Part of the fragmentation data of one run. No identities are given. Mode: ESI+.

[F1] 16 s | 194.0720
m/z 176.109 25; 175.045 33; 161.031 40; 157.036 62; 149.030 14; 145.035 35; 143.020 48; 139.026 31; 137.029 19; 133.035 36; 132.082 30; 131.020 45; 127.026 15; 121.017 19; 120.021 19; 119.020 100; 115.025 27; 113.009 28; 103.031 14; 101.010 79; 97.032 15; 82.999 15

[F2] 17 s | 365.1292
m/z 277.078 12; 267.077 12; 266.078 10; 265.077 100; 241.077 15; 224.071 9; 223.068 39; 205.057 9; 203.053 36; 194.072 33; 193.065 15; 184.059 25; 183.088 40; 165.077 16; 157.036 8; 148.048 10; 147.066 21; 145.047 12; 129.055 34; 127.039 11; 99.046 9; 85.029 8

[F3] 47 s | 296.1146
m/z 296.113 13; 167.086 5; 166.087 100; 151.066 7; 137.060 3; 134.063 6; 113.030 3; 107.076 3; 85.031 12

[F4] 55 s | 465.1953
m/z 465.194 100; 447.190 6; 391.156 8; 265.074 4; 139.040 7; 137.059 13; 121.029 23

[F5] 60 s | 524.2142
m/z 524.213 100; 522.201 8; 487.110 5; 362.160 13; 353.123 5

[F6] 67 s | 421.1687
m/z 421.169 100; 348.138 5; 347.132 27

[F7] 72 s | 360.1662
m/z 316.121 3; 179.091 16; 178.088 100; 164.071 3; 146.062 19; 134.096 4; 118.065 3

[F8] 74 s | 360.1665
m/z 270.077 3; 179.091 12; 178.087 100; 164.071 5; 147.063 3; 146.061 19; 134.097 3; 118.066 2

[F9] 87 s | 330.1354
m/z 330.133 100; 312.121 4; 300.124 16; 288.127 5; 286.107 5; 268.098 7; 256.097 8; 211.077 6; 167.071 21; 166.088 24; 137.061 17

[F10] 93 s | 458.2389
m/z 458.239 100; 160.136 2; 144.082 2; 138.064 4; 137.061 45; 127.042 1; 119.050 3; 109.030 1; 101.062 5; 85.029 3

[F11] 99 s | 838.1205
m/z 644.016 3; 624.042 2; 623.029 14; 622.029 100; 219.063 3; 218.097 3; 217.098 26; 144.082 19

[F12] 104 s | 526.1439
m/z 526.141 4; 383.085 7; 325.092 3; 307.081 3; 303.151 3; 273.065 5; 239.044 2; 181.050 3; 164.042 8; 163.040 100; 145.030 6

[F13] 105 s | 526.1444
m/z 307.085 8; 164.044 10; 163.041 100

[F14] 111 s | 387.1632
m/z 387.162 100; 260.106 4; 217.070 26; 193.084 21; 165.056 6

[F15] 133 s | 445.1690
m/z 445.168 100; 307.080 5; 273.102 3; 270.105 3; 269.099 16; 252.095 5; 251.090 27; 217.068 9; 199.057 4; 181.052 3; 164.044 5; 163.039 69; 145.029 6

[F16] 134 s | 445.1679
m/z 445.169 81; 325.090 3; 307.080 6; 269.102 13; 252.088 4; 251.087 19; 217.071 8; 181.050 5; 164.044 9; 163.039 100; 145.030 8; 135.041 3

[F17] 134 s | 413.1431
m/z 413.140 100; 245.071 6; 237.072 18; 217.069 11; 199.055 8; 163.037 6

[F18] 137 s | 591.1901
m/z 591.189 72; 589.175 30; 431.143 3; 430.140 16; 429.136 100; 428.125 5; 427.122 37; 413.146 3; 411.126 5; 409.105 3; 399.117 3; 398.114 8; 397.111 35; 395.093 8; 265.072 3; 233.044 2; 165.056 3

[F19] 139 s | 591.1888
m/z 591.189 52; 589.175 68; 431.148 4; 430.138 13; 429.137 69; 428.125 16; 427.122 100; 413.144 4; 411.127 6; 409.115 7; 398.120 4; 397.110 28; 396.095 5; 395.096 29; 265.066 3; 165.055 5

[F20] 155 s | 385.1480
m/z 385.147 100; 283.085 3; 223.097 2; 183.067 2; 166.059 2; 165.055 42; 151.039 31; 123.047 5; 97.029 3; 95.052 9

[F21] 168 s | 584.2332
m/z 584.234 100; 582.218 14; 448.182 4; 403.151 2; 402.157 14; 268.109 2; 267.106 13; 266.103 83; 248.094 9; 234.076 2; 222.114 13; 208.098 2; 193.050 2; 165.056 6; 164.072 2; 151.040 3; 137.060 4

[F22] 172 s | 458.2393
m/z 458.238 100; 297.188 4; 296.187 20; 295.176 6; 163.040 6; 160.132 2; 148.048 2; 147.046 26; 138.064 10; 137.060 97; 127.041 2; 119.052 5; 91.056 2

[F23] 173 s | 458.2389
m/z 458.239 95; 297.192 5; 296.188 25; 295.176 5; 177.057 3; 165.057 9; 163.040 33; 148.048 5; 147.044 40; 145.026 3; 138.065 7; 137.061 100; 135.043 4; 133.050 2; 119.050 5; 91.056 4

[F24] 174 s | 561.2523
m/z 561.254 100; 559.234 5; 559.165 5; 435.183 4; 398.114 5; 397.112 13; 379.101 3; 365.082 3; 361.156 3; 335.097 8; 224.092 4; 165.053 3; 163.038 3

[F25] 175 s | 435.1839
m/z 435.184 100; 418.179 2; 417.173 9; 259.076 2; 257.131 2; 256.120 2; 255.125 5; 251.088 3; 207.101 2; 202.062 7; 201.037 2; 195.097 3; 185.044 4; 181.085 6; 166.061 2; 163.077 5; 157.049 2; 151.075 4; 148.054 2; 138.067 4; 137.059 3; 131.051 11

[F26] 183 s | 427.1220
m/z 425.143 100; 361.204 3; 309.095 2; 293.096 2; 291.087 5; 271.121 5; 266.072 4; 265.068 28; 247.062 5; 233.044 5; 203.053 6; 165.054 9; 155.075 5; 151.040 3; 147.045 79; 125.059 2; 119.052 4; 85.030 3

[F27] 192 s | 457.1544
m/z 457.155 100; 440.150 1; 439.144 5; 425.127 2; 394.197 6; 393.193 23; 376.186 2; 375.182 5; 361.166 1; 305.115 1; 304.115 7; 303.111 45; 285.101 5; 272.127 1; 271.120 2; 163.039 2

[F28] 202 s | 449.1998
m/z 449.199 100; 314.125 1; 290.076 2; 289.071 14; 287.059 1; 245.100 3; 213.075 5; 193.051 2; 177.057 2; 166.061 1; 165.055 8; 163.041 5; 153.018 5; 152.071 2; 151.088 1; 151.041 6; 149.096 1; 148.051 1; 145.030 1; 137.060 3; 137.024 1; 95.051 1

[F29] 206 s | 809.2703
m/z 244.092 5; 243.087 42; 226.080 12; 225.077 98; 212.065 5; 211.061 44; 208.070 2; 207.067 17; 194.054 6; 193.051 53; 183.067 3; 175.040 2; 173.046 2; 166.059 9; 165.056 100; 152.043 6; 151.040 75; 147.045 3; 145.051 2; 123.045 4

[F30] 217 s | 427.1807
m/z 427.181 100; 383.150 7; 382.143 13; 381.139 46; 363.219 12; 318.180 7; 317.177 28; 294.098 50; 276.088 52; 274.140 8; 273.137 33; 262.073 18; 250.109 75; 248.093 52; 244.061 11; 234.076 12; 227.095 23; 216.065 7; 178.088 6; 137.061 50; 119.050 8; 91.056 7

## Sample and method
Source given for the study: food metagenome
MS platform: maXis
Preparation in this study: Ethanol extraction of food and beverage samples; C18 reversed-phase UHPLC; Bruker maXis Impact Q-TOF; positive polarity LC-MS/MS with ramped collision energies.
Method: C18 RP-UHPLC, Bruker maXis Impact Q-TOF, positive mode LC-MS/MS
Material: food and beverage
Extract: ethanol
Title: Global Foodomics dataset 3500
Repository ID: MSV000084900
